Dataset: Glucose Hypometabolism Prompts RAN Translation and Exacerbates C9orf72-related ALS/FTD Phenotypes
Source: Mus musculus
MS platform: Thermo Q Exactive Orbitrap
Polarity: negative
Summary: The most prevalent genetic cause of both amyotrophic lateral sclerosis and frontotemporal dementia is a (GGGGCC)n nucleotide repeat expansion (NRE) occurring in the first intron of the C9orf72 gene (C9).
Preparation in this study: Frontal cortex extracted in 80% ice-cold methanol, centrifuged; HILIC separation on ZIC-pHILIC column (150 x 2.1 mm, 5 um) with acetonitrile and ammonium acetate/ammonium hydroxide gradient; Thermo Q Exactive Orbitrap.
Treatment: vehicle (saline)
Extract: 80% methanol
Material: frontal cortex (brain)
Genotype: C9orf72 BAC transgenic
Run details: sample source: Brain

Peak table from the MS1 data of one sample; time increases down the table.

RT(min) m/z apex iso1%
15.20 191.091 1.3e5 -
15.20 157.014 3.4e4 -
15.23 422.087 1.8e5 19
15.23 376.099 3.0e4 -
15.23 159.103 2.4e4 -
15.25 75.009 2.7e5 -
15.25 191.047 3.0e4 -
15.25 154.062 3.0e4 -
15.25 89.022 2.9e4 -
15.27 130.051 1.8e5 -
15.27 119.039 4.2e4 -
15.27 125.900 4.0e4 -
15.27 209.009 3.3e4 -
15.27 190.990 2.4e4 -
15.29 223.025 2.7e4 -
15.29 185.118 2.3e4 -
15.31 135.031 6.4e4 -
15.31 484.048 5.3e4 -
15.33 462.067 3.3e5 20
15.33 190.949 1.1e5 -
15.33 269.518 4.2e4 -
15.35 191.092 5.0e4 -
15.35 318.511 4.5e4 -
15.37 102.056 2.1e5 -
15.37 166.054 4.8e4 -
15.37 125.900 3.2e4 -
15.39 131.082 1.5e5 -
15.39 135.031 4.8e4 -
15.39 308.507 3.4e4 -
15.39 362.084 2.8e4 -
15.42 75.009 2.3e5 -
15.42 260.513 3.7e4 -
15.42 337.111 3.1e4 -
15.44 191.088 1.0e5 -
15.44 271.081 5.0e4 -
15.44 638.031 3.3e4 -
15.44 369.198 2.3e4 -
15.46 174.102 3.5e4 -
15.48 112.999 2.5e5 -
15.48 174.108 1.7e5 -
15.48 255.107 1.5e5 10
15.48 293.063 3.4e4 -
15.50 270.102 1.8e5 14
15.50 159.985 1.7e5 -
15.52 129.039 2.3e5 -
15.52 386.033 8.0e4 -
15.52 295.996 4.8e4 -
15.52 342.960 4.5e4 -
15.52 135.031 3.8e4 -
15.56 125.900 4.0e4 -
15.56 138.988 2.5e4 -
15.59 122.025 1.9e5 -
15.59 146.046 1.5e5 -
15.59 185.057 2.1e4 -
15.59 308.072 2.1e4 -
15.61 88.040 1.9e5 -
15.61 115.051 2.8e4 -
15.63 340.923 3.4e4 -
15.65 191.012 1.2e5 -
15.67 161.009 8.9e4 -
15.67 348.912 2.6e4 -
15.69 154.966 2.3e5 -
15.69 116.983 6.4e4 -
15.72 521.983 7.6e4 -
15.72 234.914 5.7e4 -
15.72 312.891 3.6e4 -
15.72 338.988 3.0e4 -
15.74 254.991 3.7e4 -
15.74 119.030 2.8e4 -
15.76 252.924 1.2e5 -
15.76 330.901 5.2e4 -
15.76 135.031 4.2e4 -
15.76 143.046 2.2e4 -
15.78 432.126 1.1e5 19
15.78 240.871 3.2e4 -
15.78 209.030 2.8e4 -
15.78 257.176 2.6e4 -
15.78 238.870 2.4e4 -
15.78 414.888 2.4e4 -
15.78 234.872 2.2e4 -
15.80 128.031 2.2e4 -
15.83 120.035 9.6e4 -
15.83 191.091 5.1e4 -
15.83 119.030 3.4e4 -
15.83 125.900 3.3e4 -
15.83 223.025 3.1e4 -
15.85 404.131 2.2e5 16
15.85 156.991 1.8e5 -
15.85 190.951 5.0e4 -
15.85 119.025 3.0e4 -
15.87 484.879 5.0e4 33
15.89 191.087 3.5e4 -
15.89 262.953 3.1e4 -
15.91 406.902 1.8e5 21
15.94 579.027 1.0e5 18
15.94 125.900 3.4e4 -
15.94 289.010 3.2e4 -
15.94 89.047 2.5e4 -
15.96 390.115 7.7e4 20
15.96 189.004 5.0e4 -
15.96 190.949 4.6e4 -
16.00 294.029 5.3e4 -
16.00 96.987 2.3e4 -
16.02 157.062 2.1e4 -
16.05 141.022 2.3e4 -
16.07 85.029 2.6e5 -
16.09 237.007 3.7e5 8
16.09 141.011 2.4e4 -
16.09 119.000 2.1e4 -
16.13 128.030 2.4e4 -
16.20 99.009 1.2e5 -
16.22 127.004 7.0e4 -
16.22 248.023 6.1e4 -
16.22 125.900 2.6e4 -
16.27 169.098 4.3e4 -
16.27 206.997 3.8e4 -
16.29 282.958 3.9e4 -
16.29 141.011 2.7e4 -
16.31 197.009 2.8e4 -
16.34 89.002 2.5e4 -
16.36 158.993 7.2e4 -
16.40 260.976 5.5e4 -
16.40 115.015 2.5e4 -
16.43 364.960 3.0e4 -
16.45 179.035 4.6e4 -
16.47 237.124 6.3e4 -
16.49 173.957 1.6e5 -
16.51 141.011 2.8e4 -
16.54 119.030 3.2e4 -
16.60 223.025 2.9e4 -
16.63 159.066 5.1e4 -
16.63 129.030 2.4e4 -
16.65 128.031 2.2e4 -
16.74 114.936 5.9e4 -
16.74 125.900 2.7e4 -
16.76 138.031 2.3e4 -
16.78 121.031 3.3e5 -
16.78 75.009 2.8e5 -
16.78 154.947 1.1e5 -
16.78 135.031 4.0e4 -
16.78 141.023 2.8e4 -
16.81 115.040 2.1e5 -
16.81 119.069 2.2e4 -
16.83 345.015 3.1e4 -
16.83 334.969 2.5e4 -
16.85 233.924 3.3e4 -
16.85 127.001 3.0e4 -
16.85 89.047 2.4e4 -
16.87 250.948 4.2e4 -
16.90 292.891 3.5e4 -
16.90 237.004 3.0e4 -
16.90 125.900 2.3e4 -
16.92 136.040 7.4e4 -
16.94 157.123 1.8e5 -
16.94 128.030 2.4e4 -
16.99 209.009 3.1e5 11
17.01 263.012 4.6e4 -
17.01 234.976 3.8e4 -
17.03 208.934 1.9e5 -
17.03 328.925 8.0e4 -
17.03 292.958 5.5e4 -
17.03 452.939 2.7e4 -
17.06 222.028 6.1e4 -
17.10 116.972 4.4e4 -
17.10 174.962 2.6e4 -
17.10 304.067 2.4e4 -
17.10 125.900 2.3e4 -
17.12 135.045 7.1e4 -
17.12 172.970 4.0e4 -
17.15 94.981 3.0e5 -
17.15 120.038 2.6e5 -
17.15 98.967 6.6e4 -
17.15 119.001 2.4e4 -
17.15 234.921 2.3e4 -
17.17 142.996 6.6e4 -
17.17 205.072 2.2e4 -
17.19 162.983 3.0e4 -
17.19 173.045 2.5e4 -
17.21 180.017 4.0e4 -
17.24 273.883 5.9e4 -
17.24 119.039 4.1e4 -
17.26 142.020 1.8e5 -
17.26 288.909 2.3e4 -
17.26 534.887 2.1e4 -
17.28 342.044 7.6e4 14
17.28 274.881 2.6e4 -
17.28 209.934 2.2e4 -
17.30 302.052 3.7e5 12
17.30 170.997 8.6e4 -
17.30 202.943 5.4e4 -
17.30 204.938 2.1e4 -
17.30 125.900 2.1e4 -
17.33 139.007 2.8e4 -
17.33 240.051 2.6e4 -
17.35 254.961 2.2e4 -
17.37 214.981 1.0e5 -
17.37 350.860 5.5e4 29
17.37 388.892 3.4e4 -
17.39 117.929 2.8e4 -
17.42 272.883 2.8e5 -
